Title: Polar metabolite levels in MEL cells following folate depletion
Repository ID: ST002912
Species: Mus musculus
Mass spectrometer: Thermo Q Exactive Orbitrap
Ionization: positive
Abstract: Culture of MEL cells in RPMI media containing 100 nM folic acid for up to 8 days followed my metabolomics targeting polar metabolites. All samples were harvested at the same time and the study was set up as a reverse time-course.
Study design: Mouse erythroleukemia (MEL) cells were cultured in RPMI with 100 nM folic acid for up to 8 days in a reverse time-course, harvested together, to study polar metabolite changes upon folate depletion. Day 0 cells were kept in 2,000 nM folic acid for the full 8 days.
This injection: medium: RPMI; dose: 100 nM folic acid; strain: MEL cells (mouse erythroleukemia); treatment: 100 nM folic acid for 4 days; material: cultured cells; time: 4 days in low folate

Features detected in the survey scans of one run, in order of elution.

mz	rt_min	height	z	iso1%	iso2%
428.206	7.44	7.1e4	-	-	-
260.197	7.44	6.2e4	-	-	-
453.405	7.45	2.8e5	1	40	-
786.163	7.47	6.8e5	1	43	-
327.158	7.47	6.7e5	1	13	-
194.085	7.47	4.5e5	-	-	-
154.044	7.47	4.3e5	-	-	-
97.991	7.47	2.9e5	-	-	-
144.138	7.47	2.5e5	-	-	-
245.113	7.47	1.9e5	-	-	-
194.102	7.47	1.8e5	-	-	-
343.259	7.47	1.6e5	-	-	-
378.132	7.47	1.6e5	1	7	-
82.014	7.47	1.5e5	-	-	-
90.091	7.47	1.3e5	-	-	-
183.149	7.47	1.3e5	-	-	-
778.515	7.47	1.2e5	-	-	-
254.175	7.47	1.1e5	-	-	-
133.134	7.47	1.1e5	-	-	-
360.978	7.47	1.1e5	-	-	-
223.101	7.47	1.1e5	-	-	-
316.284	7.47	1.0e5	-	-	-
356.242	7.47	1.0e5	-	-	-
498.281	7.47	9.9e4	-	-	-
355.116	7.47	9.9e4	-	-	-
457.111	7.47	9.4e4	-	-	-
310.310	7.47	8.9e4	-	-	-
257.152	7.47	8.9e4	-	-	-
268.158	7.47	8.8e4	-	-	-
355.206	7.47	8.7e4	-	-	-
514.314	7.47	7.9e4	-	-	-
294.122	7.47	7.9e4	-	-	-
344.262	7.47	7.4e4	-	-	-
326.071	7.47	7.3e4	-	-	-
471.105	7.47	7.2e4	-	-	-
313.127	7.47	6.9e4	-	-	-
330.191	7.47	6.8e4	-	-	-
301.285	7.47	6.4e4	-	-	-
409.269	7.47	6.3e4	-	-	-
294.130	7.47	6.0e4	-	-	-
305.172	7.47	5.6e4	-	-	-
116.030	7.51	4.7e5	-	-	-
116.079	7.51	4.3e5	-	-	-
220.093	7.51	4.0e5	-	-	-
121.087	7.51	2.7e5	-	-	-
124.089	7.51	2.5e5	-	-	-
353.120	7.51	2.3e5	-	-	-
158.093	7.51	1.7e5	-	-	-
255.008	7.51	1.3e5	-	-	-
307.122	7.51	1.1e5	-	-	-
384.187	7.51	9.1e4	-	-	-
398.203	7.51	8.7e4	-	-	-
399.346	7.51	8.0e4	-	-	-
356.279	7.51	7.9e4	-	-	-
439.101	7.51	7.8e4	-	-	-
272.138	7.51	7.4e4	-	-	-
473.103	7.51	7.2e4	-	-	-
512.415	7.51	7.2e4	-	-	-
342.191	7.51	6.9e4	-	-	-
356.208	7.51	6.8e4	-	-	-
283.190	7.51	6.4e4	-	-	-
258.170	7.51	6.2e4	-	-	-
314.034	7.51	6.0e4	-	-	-
194.118	7.55	4.2e5	-	-	-
307.113	7.55	3.8e5	1	20	-
185.184	7.55	1.8e5	-	-	-
250.051	7.55	1.5e5	-	-	-
364.136	7.55	9.7e4	-	-	-
437.345	7.55	9.6e4	-	-	-
290.269	7.55	9.5e4	-	-	-
381.154	7.55	7.3e4	-	-	-
349.160	7.55	6.8e4	-	-	-
284.331	7.55	6.5e4	-	-	-
284.205	7.55	6.3e4	-	-	-
371.326	7.55	6.3e4	-	-	-
373.241	7.55	6.2e4	-	-	-
472.436	7.55	5.8e4	-	-	-
332.279	7.55	5.8e4	-	-	-
282.221	7.55	5.6e4	-	-	-
285.181	7.55	5.5e4	-	-	-
308.043	7.55	5.2e4	-	-	-
326.196	7.55	5.2e4	-	-	-
442.100	7.55	4.9e4	-	-	-
313.143	7.59	1.5e5	1	34	-
186.149	7.59	1.3e5	-	-	-
289.248	7.59	1.1e5	-	-	-
259.238	7.59	9.8e4	-	-	-
98.096	7.59	9.2e4	-	-	-
444.141	7.59	8.0e4	-	-	-
124.024	7.59	7.9e4	-	-	-
311.148	7.59	7.7e4	-	-	-
154.134	7.59	7.2e4	-	-	-
260.196	7.59	6.6e4	-	-	-
400.242	7.59	5.8e4	-	-	-
85.076	7.59	5.6e4	-	-	-
344.315	7.59	5.6e4	-	-	-
304.150	7.59	5.5e4	-	-	-
162.998	7.59	5.4e4	-	-	-
302.196	7.59	5.0e4	-	-	-
116.075	7.63	6.0e5	-	-	-
343.234	7.63	3.1e5	1	15	-
226.045	7.63	2.1e5	-	-	-
229.191	7.63	1.5e5	-	-	-
138.055	7.63	1.5e5	-	-	-
239.148	7.63	1.4e5	-	-	-
174.998	7.63	1.2e5	-	-	-
150.112	7.63	1.1e5	-	-	-
403.171	7.63	1.0e5	-	-	-
358.201	7.63	9.8e4	-	-	-
231.170	7.63	8.4e4	-	-	-
385.219	7.63	8.3e4	-	-	-
144.096	7.63	7.7e4	-	-	-
251.981	7.63	7.6e4	-	-	-
747.606	7.63	7.4e4	-	-	-
159.168	7.63	7.3e4	-	-	-
191.111	7.63	7.0e4	-	-	-
339.180	7.63	6.1e4	-	-	-
86.060	7.63	6.0e4	-	-	-
147.044	7.66	4.3e5	-	-	-
215.175	7.66	4.1e5	-	-	-
119.049	7.66	4.0e5	-	-	-
422.159	7.66	2.6e5	1	21	-
130.068	7.66	2.3e5	-	-	-
708.512	7.66	2.0e5	-	-	-
156.074	7.66	1.7e5	-	-	-
189.179	7.66	1.7e5	-	-	-
127.076	7.66	1.6e5	-	-	-
204.063	7.66	1.5e5	-	-	-
371.128	7.66	1.4e5	-	-	-
131.118	7.66	1.3e5	-	-	-
404.148	7.66	1.3e5	1	12	-
183.078	7.66	1.1e5	-	-	-
331.161	7.66	1.0e5	-	-	-
330.263	7.66	1.0e5	-	-	-
171.075	7.66	1.0e5	-	-	-
217.191	7.66	9.5e4	-	-	-
170.092	7.66	9.4e4	-	-	-
194.113	7.66	9.2e4	-	-	-
432.387	7.66	9.2e4	-	-	-
142.096	7.66	8.7e4	-	-	-
125.107	7.66	7.1e4	-	-	-
274.257	7.66	6.9e4	-	-	-
158.081	7.66	6.4e4	-	-	-
160.097	7.66	6.1e4	-	-	-
244.118	7.66	5.9e4	-	-	-
399.394	7.66	5.6e4	-	-	-
245.077	7.66	5.4e4	-	-	-
328.223	7.66	5.2e4	-	-	-
400.305	7.66	5.0e4	-	-	-
173.081	7.70	1.2e5	-	-	-
116.107	7.70	1.1e5	-	-	-
268.159	7.70	1.0e5	-	-	-
620.436	7.70	9.2e4	-	-	-
147.076	7.70	7.7e4	-	-	-
308.134	7.70	7.5e4	-	-	-
112.095	7.70	7.2e4	-	-	-
350.326	7.70	6.9e4	-	-	-
142.086	7.70	6.7e4	-	-	-
787.602	7.70	6.3e4	-	-	-
112.051	7.70	5.9e4	-	-	-
268.085	7.72	2.8e5	1	20	-
263.076	7.74	2.1e5	1	14	-
277.199	7.74	1.0e5	-	-	-
126.055	7.74	9.7e4	-	-	-
237.196	7.74	9.4e4	-	-	-
288.203	7.74	8.2e4	-	-	-
247.166	7.74	6.8e4	-	-	-
184.133	7.74	5.7e4	-	-	-
153.051	7.74	5.7e4	-	-	-
457.191	7.74	5.6e4	-	-	-
117.139	7.74	5.6e4	-	-	-
733.555	7.74	5.4e4	-	-	-
221.113	7.74	5.3e4	-	-	-
203.223	7.74	5.3e4	-	-	-
364.117	7.76	1.4e5	1	9	-
167.061	7.78	1.2e5	-	-	-
709.515	7.78	1.1e5	-	-	-
263.123	7.78	1.0e5	-	-	-
96.081	7.78	9.7e4	-	-	-
647.458	7.78	8.3e4	-	-	-
189.087	7.78	7.7e4	-	-	-
148.025	7.78	7.5e4	-	-	-
152.057	7.78	7.4e4	-	-	-
238.180	7.78	7.0e4	-	-	-
131.162	7.78	6.8e4	-	-	-
302.232	7.78	6.4e4	-	-	-
207.124	7.78	5.9e4	-	-	-
570.457	7.78	5.4e4	-	-	-
235.129	7.82	1.6e5	-	-	-
217.155	7.82	1.3e5	-	-	-
242.077	7.82	7.8e4	-	-	-
155.107	7.82	7.8e4	-	-	-
183.168	7.82	6.6e4	-	-	-
158.137	7.82	6.6e4	-	-	-
214.099	7.82	6.5e4	-	-	-
277.179	7.82	6.4e4	-	-	-
234.982	7.82	5.7e4	-	-	-
369.213	7.86	1.6e5	1	22	-
224.059	7.86	1.4e5	-	-	-
261.144	7.86	1.0e5	-	-	-
245.222	7.86	6.3e4	-	-	-
417.209	7.88	1.0e5	1	10	-
163.116	7.90	5.8e5	-	-	-
128.953	7.90	1.0e5	-	-	-
218.113	7.90	8.4e4	-	-	-
168.065	7.90	8.0e4	-	-	-
166.107	7.90	6.2e4	-	-	-
165.051	7.90	5.2e4	-	-	-
358.295	7.90	5.0e4	-	-	-
286.212	7.90	4.9e4	-	-	-
359.204	7.91	5.1e4	-	-	-
405.570	7.93	1.8e5	2	29	-
832.106	7.93	1.2e5	-	-	-
146.118	7.93	7.0e4	-	-	-
253.129	7.93	5.3e4	-	-	-
416.554	7.97	1.1e5	2	30	-
371.113	7.99	6.6e4	-	-	-
366.133	8.01	2.9e5	1	15	-
380.148	8.03	7.7e4	1	11	-
385.128	8.05	5.9e5	1	15	3
266.069	8.05	4.5e5	-	-	-
246.097	8.05	3.7e5	-	-	-
89.035	8.05	3.5e5	-	-	-
401.114	8.05	1.6e5	1	15	-
83.060	8.05	6.9e4	-	-	-
213.123	8.09	3.8e5	1	14	-
234.097	8.09	1.7e5	-	-	-
164.067	8.09	1.0e5	-	-	-
274.187	8.09	8.7e4	-	-	-
362.086	8.09	5.0e4	-	-	-
198.089	8.13	3.3e5	-	-	-
147.022	8.13	1.7e5	-	-	-
272.126	8.13	6.4e4	-	-	-
284.135	8.13	4.9e4	-	-	-
177.087	8.17	6.0e4	-	-	-
230.006	8.20	1.8e5	-	-	-
188.035	8.20	9.1e4	-	-	-
355.234	8.20	7.2e4	-	-	-
170.118	8.20	7.0e4	-	-	-
248.016	8.20	5.8e4	-	-	-
172.067	8.24	3.2e5	-	-	-
951.155	8.24	6.1e4	-	-	-
149.027	8.24	5.8e4	-	-	-
170.129	8.28	6.6e5	1	10	-
214.032	8.28	5.5e5	-	-	-
123.040	8.28	5.4e5	1	14	15
147.168	8.28	2.1e5	-	-	-
236.150	8.28	1.8e5	-	-	-
224.113	8.28	7.2e4	-	-	-
464.373	8.28	7.2e4	-	-	-
279.046	8.28	7.2e4	-	-	-
148.133	8.28	5.8e4	-	-	-
252.053	8.28	5.3e4	-	-	-
248.124	8.28	5.3e4	-	-	-
357.213	8.30	8.2e4	-	-	-
118.123	8.32	3.4e5	-	-	-
139.050	8.32	1.5e5	-	-	-
148.097	8.32	1.3e5	-	-	-
243.097	8.32	1.1e5	-	-	-
324.216	8.32	1.1e5	-	-	-
168.077	8.32	8.8e4	-	-	-
243.108	8.32	8.1e4	-	-	-
143.040	8.32	7.3e4	-	-	-
245.042	8.32	6.9e4	-	-	-
141.051	8.32	6.3e4	-	-	-
153.051	8.32	5.9e4	-	-	-
246.001	8.32	5.6e4	-	-	-
218.987	8.32	5.2e4	-	-	-
261.108	8.34	1.4e5	-	-	-
406.132	8.34	7.7e4	-	-	-
384.150	8.34	6.3e4	-	-	-
380.112	8.36	1.8e5	1	9	-
247.129	8.36	1.1e5	-	-	-
664.460	8.36	7.2e4	-	-	-
425.170	8.36	6.0e4	-	-	-
570.457	8.36	5.2e4	-	-	-
166.046	8.36	5.2e4	-	-	-
203.103	8.40	4.2e5	1	9	-
230.042	8.40	3.8e5	-	-	-
173.021	8.40	2.6e5	-	-	-
164.995	8.40	2.3e5	-	-	-
230.027	8.40	2.1e5	-	-	-
291.021	8.40	1.5e5	-	-	-
256.979	8.40	1.1e5	-	-	-
234.998	8.40	1.1e5	-	-	-
250.051	8.40	9.2e4	-	-	-
351.031	8.40	9.1e4	-	-	-
285.013	8.40	8.6e4	-	-	-
402.094	8.40	7.5e4	-	-	-
273.054	8.40	5.7e4	-	-	-
125.107	8.40	5.0e4	-	-	-
292.115	8.44	3.4e5	1	10	-
98.984	8.44	9.8e4	-	-	-
181.008	8.44	7.9e4	-	-	-
441.155	8.45	6.8e4	1	23	-
291.640	8.45	5.0e4	-	-	-
276.051	8.47	3.9e5	1	9	-
163.054	8.47	3.4e5	-	-	-
339.264	8.47	2.4e5	1	25	-
260.160	8.47	2.2e5	1	14	-
574.094	8.47	2.1e5	-	-	-
345.188	8.47	1.4e5	-	-	-
252.144	8.47	1.1e5	-	-	-
330.129	8.47	9.8e4	-	-	-
285.199	8.47	9.7e4	-	-	-
375.187	8.47	7.9e4	-	-	-
374.155	8.47	6.1e4	-	-	-
358.233	8.47	6.1e4	-	-	-
244.118	8.47	5.7e4	-	-	-
205.068	8.47	5.2e4	-	-	-
332.075	8.47	5.2e4	-	-	-
758.568	8.47	4.9e4	-	-	-
256.065	8.49	2.5e5	1	4	-
255.072	8.51	4.5e5	1	15	2
106.086	8.51	3.1e5	-	-	-
348.140	8.51	2.4e5	1	18	-
123.055	8.51	1.9e5	-	-	-
141.006	8.51	1.7e5	-	-	-
129.139	8.51	1.2e5	-	-	-
222.998	8.51	1.2e5	-	-	-
160.181	8.51	8.7e4	-	-	-
182.033	8.51	8.2e4	-	-	-
112.112	8.51	6.2e4	-	-	-
146.027	8.51	5.4e4	-	-	-
246.073	8.51	5.4e4	-	-	-
171.186	8.51	5.1e4	-	-	-
292.025	8.51	4.9e4	-	-	-
174.087	8.55	2.5e5	-	-	-
257.153	8.55	2.4e5	-	-	-
147.076	8.55	1.8e5	-	-	-
267.072	8.55	1.7e5	-	-	-
252.118	8.55	1.0e5	-	-	-
286.117	8.55	9.6e4	-	-	-
90.055	8.55	8.8e4	-	-	-
152.057	8.55	5.6e4	-	-	-
295.113	8.55	5.1e4	1	15	-
260.171	8.57	3.7e5	-	-	-
395.159	8.57	1.4e5	1	11	-
405.197	8.57	1.0e5	1	10	-
285.083	8.59	2.3e5	1	5	-
137.046	8.59	2.2e5	-	-	-
248.016	8.59	2.0e5	-	-	-
230.990	8.59	1.5e5	-	-	-
236.113	8.59	1.0e5	-	-	-
190.071	8.59	9.4e4	-	-	-
218.048	8.59	8.9e4	-	-	-
286.076	8.59	7.4e4	-	-	-
264.118	8.59	7.4e4	-	-	-
235.092	8.59	7.1e4	-	-	-
289.048	8.59	6.9e4	-	-	-
313.983	8.61	2.8e5	-	-	-
350.101	8.61	2.4e5	1	16	-
322.106	8.63	4.0e5	1	11	-
401.214	8.63	3.5e5	1	17	-
192.087	8.63	2.8e5	-	-	-
247.092	8.63	2.4e5	-	-	-
215.016	8.63	2.0e5	-	-	-
173.056	8.63	1.9e5	-	-	-
258.044	8.63	1.6e5	-	-	-
203.066	8.63	1.4e5	-	-	-
313.050	8.63	1.3e5	-	-	-
358.042	8.63	1.2e5	-	-	-
346.124	8.63	1.1e5	-	-	-
168.961	8.63	1.1e5	-	-	-
359.092	8.63	1.0e5	-	-	-
341.081	8.63	8.9e4	-	-	-
296.023	8.63	6.7e4	-	-	-
392.011	8.63	6.5e4	-	-	-
280.065	8.63	6.4e4	-	-	-
231.097	8.63	6.3e4	-	-	-
360.076	8.63	5.4e4	-	-	-
275.135	8.63	5.2e4	-	-	-
288.055	8.63	5.0e4	-	-	-
314.982	8.63	5.0e4	-	-	-
342.065	8.63	4.8e4	-	-	-
314.034	8.65	2.8e5	-	-	-
332.045	8.65	1.3e5	-	-	-
312.986	8.65	7.4e4	-	-	-
329.045	8.65	5.1e4	-	-	-
128.034	8.67	1.4e5	-	-	-
194.010	8.67	1.1e5	-	-	-
236.057	8.67	1.1e5	-	-	-
236.006	8.67	9.2e4	-	-	-
196.007	8.67	7.8e4	-	-	-
313.038	8.67	7.1e4	-	-	-
733.995	8.67	6.7e4	-	-	-
189.051	8.67	5.5e4	-	-	-
410.022	8.67	5.0e4	-	-	-
314.084	8.68	8.4e4	-	-	-
228.071	8.70	6.1e5	-	-	-
360.140	8.70	3.2e5	1	17	-
337.160	8.70	3.2e5	-	-	-
265.139	8.70	2.6e5	-	-	-
144.029	8.70	2.6e5	-	-	-
329.105	8.70	2.3e5	-	-	-
605.061	8.70	1.9e5	-	-	-
716.024	8.70	1.8e5	-	-	-
350.121	8.70	1.4e5	-	-	-
191.102	8.70	1.4e5	-	-	-
157.013	8.70	1.2e5	-	-	-
